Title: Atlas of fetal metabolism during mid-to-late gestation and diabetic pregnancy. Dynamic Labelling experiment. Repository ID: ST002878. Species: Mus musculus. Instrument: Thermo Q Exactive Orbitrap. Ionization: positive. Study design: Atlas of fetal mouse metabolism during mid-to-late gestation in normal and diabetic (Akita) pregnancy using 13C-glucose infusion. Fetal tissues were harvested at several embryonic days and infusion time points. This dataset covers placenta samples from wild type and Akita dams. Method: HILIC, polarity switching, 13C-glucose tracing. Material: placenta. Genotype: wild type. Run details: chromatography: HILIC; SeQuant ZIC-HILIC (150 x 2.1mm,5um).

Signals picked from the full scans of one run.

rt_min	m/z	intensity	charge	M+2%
19.20	166.0858	3.2e3	-	-
19.20	169.0968	3.1e3	-	-
19.20	133.0856	3.0e3	-	-
19.20	209.0594	2.8e3	-	-
19.26	140.0814	2.7e3	-	-
19.31	332.1841	3.1e3	-	-
19.31	222.9452	3.1e3	-	-
19.31	264.1582	2.8e3	-	-
19.31	170.0808	2.7e3	-	-
19.36	340.9144	3.2e3	-	-
19.42	663.9650	3.4e3	-	-
19.42	477.8705	3.0e3	-	-
19.42	279.1002	2.4e3	-	-
19.47	690.7937	7.5e3	-	-
19.47	105.0740	5.6e3	-	-
19.47	185.1531	3.5e3	-	-
19.47	111.0917	3.2e3	-	-
19.47	97.0762	3.1e3	-	-
19.47	198.1232	2.9e3	-	-
19.47	250.9991	2.8e3	-	-
19.47	158.0961	2.7e3	-	-
19.53	162.0701	3.0e3	-	-
19.58	120.1018	4.0e4	-	-
19.58	378.8990	1.8e4	-	-
19.58	453.8700	9.2e3	-	-
19.58	329.9540	3.9e3	-	-
19.58	238.1790	3.1e3	-	-
19.64	277.0939	4.6e3	-	-
19.64	199.0957	3.9e3	-	-
19.64	99.0806	3.4e3	-	-
19.64	225.1840	2.8e3	-	-
19.64	140.1067	2.5e3	-	-
19.69	352.9200	3.7e4	-	-
19.69	375.9358	1.6e4	-	-
19.69	206.0664	3.7e3	-	-
19.69	187.0961	3.3e3	-	-
19.69	452.3195	3.2e3	-	-
19.69	73.0653	3.0e3	-	-
19.69	299.9557	2.7e3	-	-
19.69	156.0418	2.6e3	-	-
19.75	127.0500	6.5e3	-	-
19.75	212.1144	6.0e3	-	-
19.75	118.0684	3.9e3	-	-
19.75	259.9635	3.2e3	-	-
19.75	83.0859	3.2e3	-	-
19.75	347.9648	2.8e3	-	-
19.80	102.0131	7.6e4	-	-
19.80	338.9065	1.0e4	-	-
19.80	252.0479	1.0e4	-	-
19.80	335.9434	4.9e3	-	-
19.80	410.0165	3.8e3	-	-
19.80	352.9364	3.3e3	-	-
19.85	132.0765	1.3e4	-	-
19.85	147.0800	6.8e3	-	-
19.85	315.0785	5.9e3	-	-
19.85	234.0884	4.4e3	-	-
19.85	317.9329	3.7e3	-	-
19.85	356.8906	3.1e3	-	-
19.85	229.1429	2.9e3	-	-
19.85	172.1690	2.8e3	-	-
19.91	253.1787	3.2e3	-	-
19.91	166.0858	3.1e3	-	-
19.96	257.9667	2.8e4	-	-
19.96	256.9828	1.7e4	-	-
19.96	280.9824	7.8e3	-	-
19.96	215.0157	4.2e3	-	-
19.96	571.9500	3.3e3	-	-
19.96	213.1093	3.1e3	-	-
20.02	179.9899	2.0e4	-	-
20.02	293.9331	1.4e4	-	-
20.02	212.0711	4.6e3	-	-
20.02	161.0497	4.3e3	-	-
20.02	438.8822	4.2e3	-	-
20.02	198.9998	4.2e3	-	-
20.02	368.8938	3.8e3	-	-
20.02	162.0757	3.3e3	-	-
20.02	198.1232	3.3e3	-	-
20.07	277.9565	7.7e3	-	-
20.07	346.9806	6.0e3	-	-
20.07	294.9299	5.9e3	-	-
20.07	278.9403	4.9e3	-	-
20.07	121.0267	4.6e3	-	-
20.07	212.1180	4.2e3	-	-
20.07	418.8914	3.7e3	-	-
20.07	471.8812	3.6e3	-	-
20.07	240.1220	3.0e3	-	-
20.13	120.1018	6.6e4	-	-
20.13	311.9438	3.6e4	-	-
20.13	351.9361	3.0e4	-	-
20.13	209.0682	1.4e4	-	-
20.13	390.8758	8.4e3	-	-
20.13	569.9538	4.9e3	-	-
20.13	179.1060	4.0e3	-	-
20.13	165.0907	3.1e3	-	-
20.13	103.0867	2.9e3	-	-
20.18	261.1201	2.5e4	-	-
20.18	462.1444	6.9e3	-	-
20.18	138.0546	6.7e3	-	-
20.18	312.9432	6.6e3	-	-
20.18	573.8181	3.4e3	-	-
